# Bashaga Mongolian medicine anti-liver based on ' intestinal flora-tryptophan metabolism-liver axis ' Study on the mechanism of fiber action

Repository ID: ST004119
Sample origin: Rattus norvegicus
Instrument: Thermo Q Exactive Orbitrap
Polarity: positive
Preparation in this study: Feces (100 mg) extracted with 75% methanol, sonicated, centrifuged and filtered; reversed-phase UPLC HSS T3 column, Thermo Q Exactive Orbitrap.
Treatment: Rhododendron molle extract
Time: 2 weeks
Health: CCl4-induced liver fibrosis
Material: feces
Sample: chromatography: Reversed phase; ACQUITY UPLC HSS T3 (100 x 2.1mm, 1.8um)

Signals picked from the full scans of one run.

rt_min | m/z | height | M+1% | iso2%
12.06 | 525.3760 | 2.3e6 | - | -
12.06 | 569.4026 | 1.8e6 | - | -
12.06 | 564.4471 | 1.1e6 | - | -
12.06 | 476.3945 | 9.0e5 | - | -
12.09 | 617.4750 | 2.6e6 | 36 | -
12.09 | 520.4208 | 1.1e6 | 32 | -
12.09 | 441.3727 | 8.9e5 | - | -
12.09 | 309.2788 | 5.3e5 | - | -
12.09 | 110.5221 | 3.6e5 | - | -
12.13 | 577.4811 | 5.8e5 | - | -
12.13 | 499.3396 | 5.6e5 | - | -
12.13 | 360.2276 | 3.4e5 | - | -
12.13 | 403.7477 | 2.4e5 | - | -
12.13 | 388.2221 | 2.3e5 | - | -
12.16 | 615.4592 | 1.9e6 | 35 | -
12.16 | 201.2352 | 7.0e5 | - | -
12.16 | 383.3671 | 5.7e5 | - | -
12.16 | 475.2856 | 4.0e5 | - | -
12.16 | 476.4102 | 3.9e5 | - | -
12.16 | 603.4971 | 3.0e5 | - | -
12.16 | 380.3371 | 3.0e5 | - | -
12.16 | 619.4546 | 2.7e5 | - | -
12.16 | 470.2759 | 2.4e5 | - | -
12.16 | 775.4371 | 2.3e5 | - | -
12.16 | 441.3340 | 2.2e5 | - | -
12.16 | 431.3885 | 2.1e5 | - | -
12.20 | 443.3520 | 1.5e6 | - | -
12.20 | 969.7365 | 1.2e6 | 76 | -
12.20 | 501.3550 | 8.9e5 | 36 | -
12.20 | 484.3473 | 7.1e5 | - | -
12.20 | 397.3830 | 5.7e5 | - | -
12.20 | 628.4629 | 4.1e5 | - | -
12.20 | 607.4167 | 4.1e5 | - | -
12.20 | 463.3407 | 3.9e5 | - | -
12.20 | 603.4601 | 3.8e5 | - | -
12.20 | 587.4663 | 3.8e5 | - | -
12.20 | 621.3967 | 3.6e5 | - | -
12.20 | 718.5652 | 3.2e5 | - | -
12.20 | 965.7838 | 3.2e5 | - | -
12.20 | 189.1639 | 2.7e5 | - | -
